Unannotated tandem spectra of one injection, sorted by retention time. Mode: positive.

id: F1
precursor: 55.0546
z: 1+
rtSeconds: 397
mzs: [53.003,53.039,55.055]
intensities: [14,37,100]

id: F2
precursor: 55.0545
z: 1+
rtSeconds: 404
mzs: [51.023,53.003,53.039,55.055]
intensities: [1,16,36,100]

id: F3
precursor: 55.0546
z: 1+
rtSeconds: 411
mzs: [51.023,53.003,53.014,53.039,55.055]
intensities: [2,15,2,37,100]

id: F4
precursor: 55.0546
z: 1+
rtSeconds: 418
mzs: [51.023,53.003,53.039,55.055]
intensities: [2,16,37,100]

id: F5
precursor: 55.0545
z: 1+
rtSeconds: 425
mzs: [51.023,53.003,53.039,55.055]
intensities: [2,16,35,100]

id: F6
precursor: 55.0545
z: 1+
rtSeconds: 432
mzs: [51.023,53.003,53.039,55.055]
intensities: [2,17,38,100]

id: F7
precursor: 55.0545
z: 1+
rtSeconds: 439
mzs: [51.023,53.003,53.039,55.055]
intensities: [2,17,41,100]

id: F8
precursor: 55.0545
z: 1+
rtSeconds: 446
mzs: [51.023,53.003,53.039,55.055]
intensities: [2,18,38,100]

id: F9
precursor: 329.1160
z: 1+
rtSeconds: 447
mzs: [120.081,136.043,182.048,329.116]
intensities: [100,3,36,27]

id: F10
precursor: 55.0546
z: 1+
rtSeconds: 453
mzs: [51.023,53.003,53.014,53.039,55.055]
intensities: [1,15,2,34,100]

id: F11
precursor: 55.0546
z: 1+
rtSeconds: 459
mzs: [51.023,53.003,53.039,55.055]
intensities: [2,19,34,100]

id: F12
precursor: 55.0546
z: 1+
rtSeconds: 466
mzs: [50.980,51.023,53.003,53.039,55.055]
intensities: [1,1,14,35,100]

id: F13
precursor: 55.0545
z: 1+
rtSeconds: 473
mzs: [51.023,53.003,53.039,55.055]
intensities: [2,16,38,100]

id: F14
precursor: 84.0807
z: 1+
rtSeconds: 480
mzs: [56.050,84.081]
intensities: [53,100]

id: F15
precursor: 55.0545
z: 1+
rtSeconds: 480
mzs: [51.023,53.003,53.039,55.055]
intensities: [2,15,38,100]

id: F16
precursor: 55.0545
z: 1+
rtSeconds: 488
mzs: [51.023,53.003,53.039,55.055]
intensities: [2,13,37,100]

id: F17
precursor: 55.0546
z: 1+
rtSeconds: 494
mzs: [51.023,53.003,53.039,55.055]
intensities: [2,15,37,100]

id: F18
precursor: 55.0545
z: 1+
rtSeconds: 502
mzs: [51.023,53.003,53.039,55.055]
intensities: [2,18,38,100]

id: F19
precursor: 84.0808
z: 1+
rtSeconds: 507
mzs: [56.050,84.081]
intensities: [53,100]

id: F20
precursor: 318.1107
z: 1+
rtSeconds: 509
mzs: [55.055,72.081,73.084,86.096,175.086,218.039,219.042,300.134,318.111]
intensities: [4,100,37,2,3,2,3,19,7]

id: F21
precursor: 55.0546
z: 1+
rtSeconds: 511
mzs: [51.023,53.003,53.039,55.055]
intensities: [2,15,40,100]

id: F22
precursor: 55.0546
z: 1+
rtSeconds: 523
mzs: [51.023,53.003,53.039,55.055]
intensities: [2,16,40,100]

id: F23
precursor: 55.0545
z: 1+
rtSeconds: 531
mzs: [51.023,53.003,53.039,55.055]
intensities: [2,16,37,100]

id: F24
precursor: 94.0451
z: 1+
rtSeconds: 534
mzs: [53.039,58.998,62.024,71.029,80.034,92.052]
intensities: [8,3,4,100,50,4]

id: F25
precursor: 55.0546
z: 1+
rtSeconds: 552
mzs: [51.023,53.003,53.039,55.055]
intensities: [2,14,37,100]

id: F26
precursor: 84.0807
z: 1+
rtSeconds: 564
mzs: [56.050,84.081]
intensities: [100,81]

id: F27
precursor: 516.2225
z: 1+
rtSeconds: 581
mzs: [70.065,72.081,86.097,216.054,234.065,252.075,283.132,301.142,329.137,347.148,357.133,375.143,398.160,417.189]
intensities: [4,3,6,21,51,3,7,9,7,4,100,83,2,5]

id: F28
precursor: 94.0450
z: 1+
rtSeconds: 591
mzs: [53.039,62.024,71.029,80.034,89.040,92.053,92.081]
intensities: [6,3,100,42,3,5,2]

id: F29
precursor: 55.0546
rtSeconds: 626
mzs: [51.023,53.003,53.039,55.055]
intensities: [2,17,38,100]

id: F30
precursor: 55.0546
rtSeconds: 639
mzs: [51.023,53.003,53.039,55.055]
intensities: [2,17,38,100]

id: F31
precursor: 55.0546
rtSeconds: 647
mzs: [51.023,53.003,53.039,55.055]
intensities: [2,15,34,100]

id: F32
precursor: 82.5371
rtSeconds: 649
mzs: [53.003,53.039,55.055,56.050,56.965,58.998,60.022,69.027,71.029,77.008,77.894,78.009,80.034,80.057]
intensities: [7,2,31,2,5,9,7,3,100,12,2,4,53,5]

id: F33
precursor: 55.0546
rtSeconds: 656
mzs: [51.023,53.003,53.039,55.055]
intensities: [2,17,35,100]

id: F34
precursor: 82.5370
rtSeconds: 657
mzs: [53.003,53.039,55.055,56.050,56.965,58.998,60.022,62.024,69.027,71.029,77.008,80.034,80.057]
intensities: [5,3,33,5,8,13,3,4,4,100,8,50,4]

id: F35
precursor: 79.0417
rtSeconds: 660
mzs: [50.016,52.031,53.003,53.039,53.998,54.010,55.018,56.965,58.505,64.018,67.510,71.013,76.515,79.042]
intensities: [2,10,48,2,1,1,15,19,1,1,3,2,5,100]

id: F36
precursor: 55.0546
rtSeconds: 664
mzs: [51.023,53.003,53.039,55.055]
intensities: [1,17,38,100]

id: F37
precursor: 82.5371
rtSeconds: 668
mzs: [53.003,55.018,55.055,56.050,56.965,58.998,60.022,62.024,69.027,71.029,77.008,80.034,80.058]
intensities: [6,3,37,2,5,13,3,3,2,100,14,49,6]

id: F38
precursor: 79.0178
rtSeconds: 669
mzs: [50.015,51.023,52.031,53.003,53.039,53.998,54.010,55.018,56.965,64.018,67.510,71.013,76.515]
intensities: [3,3,22,100,3,3,4,30,40,3,8,4,14]

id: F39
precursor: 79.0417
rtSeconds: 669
mzs: [50.015,51.023,52.031,53.003,53.998,54.010,55.018,56.965,58.505,64.018,67.510,71.013,76.515,79.042]
intensities: [2,2,9,48,1,2,16,17,1,1,4,2,4,100]

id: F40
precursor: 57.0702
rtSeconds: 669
mzs: [53.003]
intensities: [100]

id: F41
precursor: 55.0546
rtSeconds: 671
mzs: [51.023,53.003,53.039,55.055]
intensities: [1,17,35,100]

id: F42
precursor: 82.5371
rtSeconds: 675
mzs: [53.003,55.018,55.055,56.965,58.998,59.999,60.022,62.024,69.027,71.029,77.008,78.009,80.034,80.057]
intensities: [3,3,31,6,10,2,3,3,6,100,10,2,45,3]

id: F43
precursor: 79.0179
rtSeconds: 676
mzs: [50.015,51.023,52.019,52.031,53.003,53.039,53.998,54.010,55.018,56.965,67.510,71.013,76.515]
intensities: [3,5,2,18,100,3,4,4,34,38,9,4,7]

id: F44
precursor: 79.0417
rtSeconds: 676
mzs: [50.015,51.023,52.031,53.003,53.039,53.998,54.010,55.018,56.965,64.018,67.510,71.013,76.515,79.042]
intensities: [2,2,9,47,2,2,1,15,17,1,4,2,4,100]

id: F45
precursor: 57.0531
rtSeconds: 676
mzs: [53.003,57.053]
intensities: [1,100]

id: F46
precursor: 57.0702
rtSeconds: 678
mzs: [53.003]
intensities: [100]

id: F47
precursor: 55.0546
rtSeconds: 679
mzs: [51.023,53.003,53.039,55.055]
intensities: [1,18,36,100]

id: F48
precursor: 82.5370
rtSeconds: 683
mzs: [53.003,55.055,56.050,56.965,58.998,59.999,60.022,62.024,71.029,77.008,80.034]
intensities: [6,38,4,6,12,2,2,4,100,14,49]

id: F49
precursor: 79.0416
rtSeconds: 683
mzs: [50.015,51.023,52.031,53.003,53.039,53.998,54.010,55.018,56.965,67.510,71.013,76.515,79.042]
intensities: [2,2,9,50,1,1,1,16,15,4,2,4,100]

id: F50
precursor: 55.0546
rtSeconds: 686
mzs: [51.023,53.003,53.039,55.055]
intensities: [2,17,36,100]

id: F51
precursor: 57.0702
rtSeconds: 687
mzs: [53.003]
intensities: [100]

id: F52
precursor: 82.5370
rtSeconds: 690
mzs: [53.002,55.055,56.965,58.998,59.999,60.022,62.024,69.027,71.029,77.008,78.009,80.034,80.058]
intensities: [5,35,7,9,4,5,5,3,100,10,3,45,7]

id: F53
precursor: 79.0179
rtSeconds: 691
mzs: [50.016,51.023,52.031,53.003,53.039,53.998,54.010,55.018,56.965,64.018,67.510,71.013,76.515]
intensities: [4,3,20,100,3,4,4,34,33,3,7,5,4]

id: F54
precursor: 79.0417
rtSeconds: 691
mzs: [50.015,51.023,52.031,53.003,53.039,53.998,54.010,55.018,56.965,64.018,67.510,71.013,76.515,79.042]
intensities: [1,1,8,43,2,2,2,15,15,1,3,2,3,100]

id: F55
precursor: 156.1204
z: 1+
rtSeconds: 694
mzs: [56.057,72.937,77.042,86.096,90.948,93.037,105.073,110.059,113.963,114.965,131.974,132.976,133.104,150.969]
intensities: [4,9,6,16,7,5,100,5,17,11,8,6,43,6]

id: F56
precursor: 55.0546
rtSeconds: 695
mzs: [51.023,53.003,53.039,55.055]
intensities: [2,18,38,100]

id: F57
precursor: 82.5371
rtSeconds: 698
mzs: [53.003,55.018,55.055,56.965,58.998,59.049,60.022,62.024,69.027,71.029,77.008,80.034,80.058]
intensities: [7,3,35,7,8,2,5,3,3,100,10,39,3]

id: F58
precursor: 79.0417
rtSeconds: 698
mzs: [50.015,51.023,52.019,52.031,53.003,53.998,54.010,55.018,56.965,64.018,67.510,71.013,76.515,79.042]
intensities: [2,1,1,8,50,2,3,15,16,1,4,2,6,100]

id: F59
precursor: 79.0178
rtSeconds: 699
mzs: [50.016,51.023,52.019,52.031,53.003,53.039,53.998,54.010,55.018,56.965,64.018,67.510,71.013,76.515]
intensities: [3,3,3,19,100,3,2,4,31,30,2,7,4,8]

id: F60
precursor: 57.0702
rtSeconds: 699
mzs: [53.003]
intensities: [100]

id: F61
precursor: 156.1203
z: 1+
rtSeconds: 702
mzs: [52.034,56.015,72.937,77.042,86.097,90.947,92.081,93.037,98.134,105.073,113.964,114.965,132.975,133.104]
intensities: [4,4,12,10,6,7,8,7,4,100,15,8,7,43]

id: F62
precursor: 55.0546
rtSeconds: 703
mzs: [51.023,53.003,53.039,55.055]
intensities: [1,15,37,100]

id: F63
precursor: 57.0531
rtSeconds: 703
mzs: [53.002,57.053]
intensities: [1,100]

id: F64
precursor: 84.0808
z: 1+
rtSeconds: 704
mzs: [56.050,84.081]
intensities: [100,72]

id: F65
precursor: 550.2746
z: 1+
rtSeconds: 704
mzs: [89.060,92.080,133.086,144.077,164.008,353.229,374.241,409.256,427.266,489.221,507.232,550.275]
intensities: [4,3,3,2,5,8,2,100,21,8,49,57]

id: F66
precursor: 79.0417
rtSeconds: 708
mzs: [50.015,51.023,52.019,52.031,53.003,53.998,54.010,55.018,56.965,64.018,67.510,71.013,76.515,79.042]
intensities: [1,2,1,9,46,2,2,15,14,1,2,2,3,100]

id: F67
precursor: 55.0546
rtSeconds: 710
mzs: [51.023,53.003,53.039,55.055]
intensities: [2,17,34,100]

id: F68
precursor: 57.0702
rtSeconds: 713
mzs: [53.003]
intensities: [100]

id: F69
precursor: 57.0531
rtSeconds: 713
mzs: [53.003,57.053]
intensities: [1,100]

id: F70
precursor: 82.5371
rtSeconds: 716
mzs: [53.003,55.018,55.055,56.965,58.998,59.050,60.022,62.024,69.027,71.029,72.031,77.008,80.034,80.058]
intensities: [6,3,43,10,11,4,4,4,4,100,3,12,52,6]

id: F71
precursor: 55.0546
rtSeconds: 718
mzs: [51.023,53.003,53.039,55.055]
intensities: [2,16,36,100]

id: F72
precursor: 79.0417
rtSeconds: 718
mzs: [50.016,51.023,52.018,52.031,53.003,53.998,54.010,55.018,56.965,64.018,67.510,71.013,76.515,79.042]
intensities: [2,2,1,7,45,1,1,15,11,2,3,2,3,100]

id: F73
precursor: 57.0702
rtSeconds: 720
mzs: [53.003]
intensities: [100]

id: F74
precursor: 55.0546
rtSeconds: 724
mzs: [51.023,53.003,53.039,55.055]
intensities: [1,17,37,100]

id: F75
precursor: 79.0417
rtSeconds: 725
mzs: [50.016,51.023,52.019,52.031,53.003,53.998,54.010,55.018,56.965,64.018,67.510,71.013,76.515,79.042]
intensities: [2,2,1,9,48,2,1,15,14,2,1,2,3,100]

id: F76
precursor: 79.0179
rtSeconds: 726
mzs: [50.016,51.023,52.019,52.031,53.003,53.039,53.998,54.010,55.018,56.965,64.018,67.510,71.013,76.515]
intensities: [3,4,3,18,100,4,3,4,34,28,2,6,5,5]

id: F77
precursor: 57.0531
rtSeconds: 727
mzs: [53.003,57.053]
intensities: [1,100]

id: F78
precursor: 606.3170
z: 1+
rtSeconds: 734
mzs: [86.096,104.107,184.073,319.227,465.262,552.329,563.179,570.339,606.316]
intensities: [2,25,100,2,3,3,2,8,18]

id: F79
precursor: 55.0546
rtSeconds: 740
mzs: [51.023,53.003,53.039,55.055]
intensities: [2,18,40,100]

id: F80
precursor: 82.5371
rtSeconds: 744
mzs: [51.944,53.003,53.039,55.055,56.965,58.998,59.049,59.999,64.979,71.029,77.008,77.090,78.009,80.034]
intensities: [2,7,3,43,10,11,4,3,5,100,10,3,6,44]

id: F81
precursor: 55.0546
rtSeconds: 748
mzs: [51.023,53.003,53.039,55.055]
intensities: [1,18,37,100]

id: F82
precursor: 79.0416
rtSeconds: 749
mzs: [50.015,51.023,52.031,53.003,53.039,53.998,54.010,55.018,56.965,64.018,67.510,71.013,76.515,79.042]
intensities: [2,2,11,51,2,1,3,15,10,1,2,2,4,100]

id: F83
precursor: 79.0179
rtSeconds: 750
mzs: [50.015,51.023,52.018,52.031,53.003,53.039,53.998,54.010,55.018,56.965,64.018,67.510,71.013,76.515]
intensities: [2,3,3,18,100,3,5,2,32,24,2,5,7,4]

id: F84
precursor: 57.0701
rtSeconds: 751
mzs: [53.003]
intensities: [100]

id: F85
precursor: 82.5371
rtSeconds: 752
mzs: [53.003,55.055,56.965,58.998,60.022,67.042,71.029,73.029,73.065,74.097,77.008,78.009,80.034,80.058]
intensities: [6,41,5,14,3,4,100,3,4,3,10,3,42,4]

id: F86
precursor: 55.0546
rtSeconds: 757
mzs: [51.023,53.003,53.039,55.055]
intensities: [1,18,38,100]

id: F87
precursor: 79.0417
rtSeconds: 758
mzs: [50.015,51.023,52.019,52.031,53.003,53.039,53.998,54.010,55.018,56.965,67.510,71.013,76.515,79.042]
intensities: [1,1,2,8,49,1,2,2,15,9,2,2,3,100]

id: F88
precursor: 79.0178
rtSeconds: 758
mzs: [50.015,51.023,52.019,52.031,53.003,53.039,53.998,54.010,55.018,56.965,64.018,67.510,71.013,76.515]
intensities: [4,3,3,22,100,3,3,3,33,24,3,7,4,5]

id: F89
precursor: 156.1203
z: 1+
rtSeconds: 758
mzs: [72.937,73.938,77.042,90.948,92.080,93.037,105.073,113.964,114.966,123.084,128.008,131.974,132.976,133.104]
intensities: [6,3,9,3,7,6,100,9,7,4,12,5,4,36]

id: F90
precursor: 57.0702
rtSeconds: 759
mzs: [53.003]
intensities: [100]

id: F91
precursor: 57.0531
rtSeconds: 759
mzs: [53.003,57.053]
intensities: [1,100]

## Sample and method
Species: Homo sapiens
Material: vaginal fluid
Method: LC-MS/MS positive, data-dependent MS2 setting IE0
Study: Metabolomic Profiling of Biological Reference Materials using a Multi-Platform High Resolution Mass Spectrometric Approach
